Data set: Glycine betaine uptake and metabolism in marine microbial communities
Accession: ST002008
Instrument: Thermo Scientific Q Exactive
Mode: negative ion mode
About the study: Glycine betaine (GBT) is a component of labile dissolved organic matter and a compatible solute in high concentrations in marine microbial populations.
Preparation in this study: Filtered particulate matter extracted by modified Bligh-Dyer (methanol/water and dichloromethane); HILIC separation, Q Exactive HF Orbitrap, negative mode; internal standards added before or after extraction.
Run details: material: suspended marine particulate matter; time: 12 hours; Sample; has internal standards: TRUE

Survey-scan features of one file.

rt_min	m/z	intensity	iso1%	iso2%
8.14	346.872	2.1e5	-	-
8.14	259.732	2.1e5	-	-
8.16	123.901	2.2e5	-	-
8.16	212.785	2.0e5	-	-
8.16	218.778	1.8e5	-	-
8.16	227.820	1.7e5	-	-
8.16	115.039	1.2e5	-	-
8.16	125.899	1.1e5	-	-
8.17	214.783	3.4e5	-	-
8.17	215.781	2.6e5	-	-
8.17	211.786	1.5e5	-	-
8.17	214.080	1.4e5	-	-
8.17	136.876	1.3e5	-	-
8.19	65.013	8.9e5	-	-
8.19	92.024	8.7e5	-	-
8.19	82.040	7.8e5	-	-
8.19	66.008	3.8e5	-	-
8.19	60.957	2.9e5	-	-
8.19	99.019	2.2e5	-	-
8.19	348.870	2.1e5	-	-
8.19	227.816	1.9e5	-	-
8.19	97.040	1.9e5	-	-
8.19	108.019	1.8e5	-	-
8.20	95.979	1.7e5	-	-
8.20	138.874	1.4e5	-	-
8.20	173.828	1.3e5	-	-
8.20	100.039	1.0e5	-	-
8.22	256.236	1.2e5	-	-
8.23	60.979	1.9e5	-	-
8.25	167.836	8.2e5	-	-
8.25	171.830	4.8e5	-	-
8.25	176.825	1.4e5	-	-
8.26	72.008	1.4e5	-	-
8.28	134.864	4.1e5	-	-
8.28	174.828	3.8e5	-	-
8.28	208.061	1.6e5	-	-
8.28	134.896	1.4e5	-	-
8.28	153.867	7.0e4	-	-
8.30	95.024	2.2e5	-	-
8.31	120.056	9.3e5	-	-
8.31	121.051	9.1e5	-	-
8.31	171.067	9.0e5	-	-
8.31	130.040	8.4e5	-	-
8.31	157.051	8.1e5	-	-
8.31	159.067	8.0e5	-	-
8.31	148.051	8.0e5	-	-
8.31	131.035	7.9e5	-	-
8.31	133.051	7.5e5	-	-
8.31	163.062	7.2e5	-	-
8.31	186.078	6.6e5	-	-
8.31	134.035	6.4e5	-	-
8.31	136.051	6.4e5	-	-
8.31	105.045	6.1e5	-	-
8.31	118.040	6.1e5	-	-
8.31	122.035	5.7e5	-	-
8.31	147.067	5.7e5	-	-
8.31	198.078	5.2e5	-	-
8.31	175.062	5.1e5	-	-
8.31	150.066	5.0e5	-	-
8.31	132.885	5.0e5	-	-
8.31	162.066	4.6e5	-	-
8.31	173.082	4.6e5	-	-
8.31	189.077	4.4e5	-	-
8.31	123.055	3.9e5	-	-
8.31	172.062	3.8e5	-	-
8.31	144.056	3.6e5	-	-
8.31	110.035	3.6e5	-	-
8.31	124.050	3.5e5	-	-
8.31	177.077	3.5e5	-	-
8.31	90.009	3.3e5	-	-
8.31	225.089	3.3e5	-	-
8.31	202.073	3.1e5	-	-
8.31	216.089	3.0e5	-	-
8.31	200.094	2.9e5	-	-
8.31	81.045	2.8e5	-	-
8.31	93.008	2.6e5	-	-
8.31	146.071	2.6e5	-	-
8.31	121.040	2.5e5	-	-
8.31	162.078	2.5e5	-	-
8.31	135.066	2.4e5	-	-
8.31	161.082	2.3e5	-	-
8.31	138.066	2.3e5	-	-
8.31	239.105	2.1e5	-	-
8.31	184.062	2.1e5	-	-
8.31	173.046	2.0e5	-	-
8.31	96.055	2.0e5	-	-
8.31	146.035	1.9e5	-	-
8.31	125.034	1.9e5	-	-
8.31	137.035	1.6e5	-	-
8.31	119.060	1.5e5	-	-
8.31	160.062	1.5e5	-	-
8.31	165.077	1.3e5	-	-
8.31	111.019	1.1e5	-	-
8.31	187.097	7.3e4	-	-
8.33	61.017	9.9e5	-	-
8.33	184.926	1.3e5	-	-
8.33	284.268	1.2e5	-	-
8.33	193.050	1.2e5	-	-
8.33	162.842	1.2e5	-	-
8.33	242.103	8.2e4	-	-
8.34	172.829	8.6e5	-	-
8.34	159.904	2.0e5	-	-
8.34	74.023	1.4e5	-	-
8.34	88.003	1.2e5	-	-
8.36	155.910	9.9e5	13	-
8.36	135.894	3.4e5	-	-
8.36	61.027	2.7e5	-	-
8.36	164.034	2.1e5	-	-
8.36	188.092	1.7e5	-	-
8.36	164.838	9.2e4	-	-
8.38	136.891	9.9e5	-	-
8.38	208.934	4.0e5	-	-
8.38	91.021	2.5e5	-	-
8.38	60.978	2.3e5	-	-
8.38	132.899	1.5e5	-	-
8.38	74.961	1.4e5	-	-
8.38	137.891	1.2e5	-	-
8.38	128.998	1.2e5	-	-
8.39	182.929	2.2e5	-	-
8.39	257.939	2.0e5	-	-
8.39	61.998	1.5e5	-	-
8.39	194.905	1.1e5	-	-
8.39	212.948	7.8e4	-	-
8.41	157.907	7.4e5	14	-
8.41	134.864	6.6e5	-	-
8.41	210.931	1.8e5	-	-
8.41	152.995	1.6e5	-	-
8.41	152.883	1.4e5	-	-
8.41	268.801	1.3e5	-	-
8.41	141.000	9.6e4	-	-
8.41	117.018	7.8e4	-	-
8.44	61.016	8.7e5	-	-
8.44	150.886	1.4e5	-	-
8.45	61.007	1.6e5	-	-
8.47	151.025	2.0e5	-	-
8.47	107.024	1.6e5	-	-
8.47	60.979	1.6e5	-	-
8.47	174.860	7.8e4	-	-
8.49	61.001	8.7e5	-	-
8.50	60.983	9.5e5	-	-
8.50	131.998	8.6e4	-	-
8.52	213.072	1.3e5	-	-
8.53	180.859	1.7e5	-	-
8.55	60.869	5.3e5	-	-
8.55	96.921	2.3e5	-	-
8.56	132.867	8.9e5	-	-
8.58	111.055	1.3e5	-	-
8.58	108.019	9.7e4	-	-
8.63	108.936	7.7e4	-	-
8.64	61.998	1.3e5	-	-
8.64	212.947	7.4e4	-	-
8.66	61.001	8.3e5	-	-
8.66	178.858	1.0e5	-	-
8.66	129.091	8.8e4	-	-
8.66	100.003	7.7e4	-	-
8.67	118.040	3.4e5	-	-
8.67	130.040	3.2e5	-	-
8.67	90.008	1.6e5	-	-
8.67	93.008	1.5e5	-	-
8.67	146.071	1.4e5	-	-
8.67	232.924	9.1e4	-	-
8.67	210.078	8.1e4	-	-
8.67	92.049	7.6e4	-	-
8.67	239.106	6.6e4	-	-
8.69	132.056	8.3e5	-	-
8.69	145.051	7.0e5	-	-
8.69	148.051	3.9e5	-	-
8.69	131.035	3.6e5	-	-
8.69	120.056	3.5e5	-	-
8.69	121.051	3.3e5	-	-
8.69	171.067	3.2e5	-	-
8.69	136.050	3.2e5	-	-
8.69	157.051	3.2e5	-	-
8.69	133.051	2.8e5	-	-
8.69	163.062	2.6e5	-	-
8.69	159.067	2.2e5	-	-
8.69	147.067	1.9e5	-	-
8.69	175.062	1.9e5	-	-
8.69	198.078	1.7e5	-	-
8.69	138.066	1.5e5	-	-
8.69	149.046	1.5e5	-	-
8.69	173.082	1.4e5	-	-
8.69	177.077	1.3e5	-	-
8.69	144.056	1.3e5	-	-
8.69	96.055	1.1e5	-	-
8.69	137.035	9.4e4	-	-
8.69	162.066	9.2e4	-	-
8.69	119.024	7.6e4	-	-
8.70	61.017	3.9e5	-	-
8.70	165.077	7.0e4	-	-
8.72	61.016	6.5e5	-	-
8.72	189.015	4.6e5	-	-
8.72	191.013	1.4e5	-	-
8.72	138.859	5.0e4	-	-
8.74	150.041	2.3e5	-	-
8.74	239.113	4.9e4	-	-
8.75	60.983	6.6e5	-	-
8.75	136.862	2.9e5	-	-
8.75	286.912	1.6e5	-	-
8.78	60.869	3.0e5	-	-
8.78	136.012	1.5e5	-	-
8.78	61.027	1.3e5	-	-
8.78	174.860	9.1e4	-	-
8.80	117.018	7.3e4	-	-
8.81	61.001	7.2e5	-	-
8.81	60.983	6.5e5	-	-
8.81	144.869	2.9e5	-	-
8.81	156.042	7.8e4	-	-
8.81	128.034	5.5e4	-	-
8.83	129.055	6.3e4	-	-
8.84	348.870	7.4e4	-	-
8.86	246.057	3.6e5	-	-
8.86	345.130	1.9e5	-	-
8.86	162.842	1.2e5	-	-
8.86	164.838	1.1e5	-	-
8.87	196.064	1.1e5	-	-
8.87	72.992	8.9e4	-	-
8.87	164.034	8.5e4	-	-
8.87	102.055	5.9e4	-	-
8.87	129.030	4.3e4	-	-
8.90	112.984	1.2e5	-	-
8.92	92.024	4.6e5	-	-
8.92	65.013	4.1e5	-	-
8.92	159.067	2.4e5	-	-
8.92	108.019	1.4e5	-	-
8.92	65.997	1.4e5	-	-
8.92	111.055	1.2e5	-	-
8.92	189.077	1.2e5	-	-
8.92	172.027	1.2e5	-	-
8.92	111.019	9.3e4	-	-
8.92	161.046	8.2e4	-	-
8.92	137.035	7.6e4	-	-
8.92	256.236	6.7e4	-	-
8.94	172.957	3.7e4	-	-
8.95	173.046	9.9e4	-	-
8.95	96.976	9.6e4	-	-
8.95	116.024	8.5e4	-	-
8.95	198.078	8.4e4	-	-
8.95	202.073	7.4e4	-	-
8.97	145.051	5.4e5	-	-
8.97	120.056	2.8e5	-	-
8.97	131.035	2.7e5	-	-
8.97	163.062	2.4e5	-	-
8.97	133.051	2.2e5	-	-
8.97	157.051	2.1e5	-	-
8.97	148.050	2.0e5	-	-
8.97	147.067	1.4e5	-	-
8.97	110.035	1.4e5	-	-
8.97	96.056	8.7e4	-	-
8.97	213.089	8.2e4	-	-
8.97	187.062	7.7e4	-	-
8.97	146.071	6.8e4	-	-
8.97	185.082	6.6e4	-	-
8.97	119.024	6.2e4	-	-
8.97	256.094	5.9e4	-	-
8.97	183.067	4.8e4	-	-
8.98	96.008	6.7e4	-	-
8.98	286.880	5.6e4	-	-
9.00	96.921	2.2e5	-	-
9.00	152.001	1.1e5	-	-
9.00	60.958	8.5e4	-	-
9.00	348.869	7.1e4	-	-
9.00	182.861	5.3e4	-	-
9.00	100.039	5.1e4	-	-
9.00	318.911	5.0e4	-	-
9.00	141.000	3.8e4	-	-
9.02	213.073	6.9e4	-	-
9.06	248.053	1.5e5	-	-
9.06	259.936	6.7e4	-	-
9.09	152.995	3.7e5	-	-
9.11	114.935	1.5e5	-	-
9.11	99.969	6.6e4	-	-
9.12	101.023	5.9e4	-	-
9.14	61.027	8.1e4	-	-
9.14	217.108	3.5e4	-	-
9.16	112.998	3.2e5	-	-
9.17	193.050	4.5e4	-	-
9.17	103.014	4.0e4	-	-
9.17	99.008	4.0e4	-	-
9.17	250.049	3.9e4	-	-
9.19	208.061	4.1e4	-	-
9.20	213.072	5.0e4	-	-
9.20	127.942	5.0e4	-	-
9.20	107.037	4.4e4	-	-
9.20	88.039	3.8e4	-	-
9.22	98.973	1.3e5	-	-
9.22	355.984	5.9e4	-	-
9.22	92.049	4.2e4	-	-
9.22	210.059	4.0e4	-	-
9.23	409.986	6.1e4	-	-
9.25	60.869	1.9e5	-	-
9.25	100.970	6.0e4	-	-
9.25	127.075	5.4e4	-	-
9.27	140.975	4.6e5	-	-
9.27	60.957	6.8e4	-	-
9.27	286.880	5.7e4	-	-
9.30	60.967	5.3e5	-	-
9.30	60.983	3.5e5	-	-
9.30	61.002	1.6e5	-	-
9.30	412.148	6.1e4	-	-
9.30	124.121	5.9e4	-	-
9.30	185.010	4.8e4	-	-
9.30	74.993	3.9e4	-	-
9.31	126.902	1.3e5	-	-
9.31	462.989	9.2e4	-	-
9.31	299.985	7.7e4	-	-
9.31	108.919	7.2e4	-	-
9.31	199.970	6.1e4	-	-
9.31	460.992	6.0e4	-	-
9.31	305.977	4.6e4	-	-
9.33	330.481	5.6e4	-	-
9.33	168.033	4.4e4	-	-
9.34	288.877	3.7e4	-	-
9.36	112.922	2.1e5	-	-
9.36	187.097	1.5e5	-	-
9.36	301.982	1.4e5	-	-
9.36	216.098	1.3e5	-	-
9.36	127.942	5.2e4	-	-
9.36	91.965	4.7e4	-	-
9.36	128.034	4.1e4	-	-
9.36	138.859	3.4e4	-	-
9.37	142.972	5.7e5	-	-
9.37	89.968	3.3e5	-	-
9.37	197.973	2.9e5	-	-
9.37	171.066	2.5e5	-	-
9.37	157.051	2.4e5	-	-
9.37	97.972	1.5e5	-	-
9.37	329.483	1.0e5	-	-
9.37	189.077	9.7e4	-	-
9.37	144.056	9.6e4	-	-
9.37	106.922	8.9e4	-	-
9.37	146.071	8.4e4	-	-
9.37	160.051	8.1e4	-	-
9.37	225.089	7.9e4	-	-
9.37	328.484	7.0e4	-	-
9.37	133.040	5.7e4	-	-
9.37	96.055	5.2e4	-	-
9.37	515.993	5.1e4	-	-
9.37	201.077	4.4e4	-	-
9.39	354.986	7.6e4	-	-
9.39	182.861	4.3e4	-	-
9.40	195.975	5.5e5	-	-
9.40	140.975	5.4e5	-	-
9.40	244.082	5.2e5	13	-
9.40	87.971	4.1e5	-	-
9.40	193.978	4.0e5	-	-
9.40	74.939	2.9e5	-	-
9.40	133.051	2.5e5	-	-
9.40	144.969	1.9e5	-	-
9.40	90.008	1.8e5	-	-
9.40	147.067	1.1e5	-	-
9.40	250.976	1.1e5	-	-
9.40	116.024	1.1e5	-	-
9.40	303.980	1.0e5	-	-
9.40	213.089	9.7e4	-	-
9.40	356.983	9.5e4	-	-
9.40	172.062	8.7e4	-	-
9.40	177.077	8.7e4	-	-
9.40	93.008	8.7e4	-	-
9.40	162.066	8.4e4	-	-
9.40	246.982	8.2e4	-	-
9.40	216.089	7.4e4	-	-
9.40	161.045	7.3e4	-	-
9.40	114.919	7.2e4	-	-
9.40	185.082	6.4e4	-	-
9.40	210.078	6.1e4	-	-
9.40	123.019	5.7e4	-	-
9.40	190.073	5.7e4	-	-
9.40	89.013	5.4e4	-	-
9.40	202.073	5.4e4	-	-
9.40	120.019	5.0e4	-	-
9.40	228.089	4.6e4	-	-
9.40	331.480	4.3e4	-	-
9.40	164.046	4.2e4	-	-
9.40	133.059	4.0e4	-	-
9.40	165.077	3.9e4	-	-
9.40	169.051	3.5e4	-	-
9.40	123.008	3.5e4	-	-
9.40	119.060	3.1e4	-	-
9.42	195.810	5.5e5	-	-
9.42	160.841	3.2e5	-	-
9.42	130.040	2.8e5	-	-
9.42	162.838	2.5e5	-	-
9.42	159.067	1.6e5	-	-
9.42	186.078	1.4e5	-	-
9.42	125.945	1.4e5	-	-
9.42	123.948	1.3e5	-	-
9.42	128.899	1.1e5	-	-
9.42	198.078	9.0e4	-	-
9.42	164.835	7.4e4	-	-
9.42	200.093	6.3e4	-	-
9.42	121.040	5.8e4	-	-
9.42	119.024	5.5e4	-	-
9.45	96.959	1.0e5	-	-
9.45	146.035	5.8e4	-	-
9.47	60.967	3.0e5	-	-
9.47	163.024	5.6e4	-	-
9.47	173.046	5.3e4	-	-
9.47	128.009	4.3e4	-	-
9.48	197.807	7.0e5	-	-
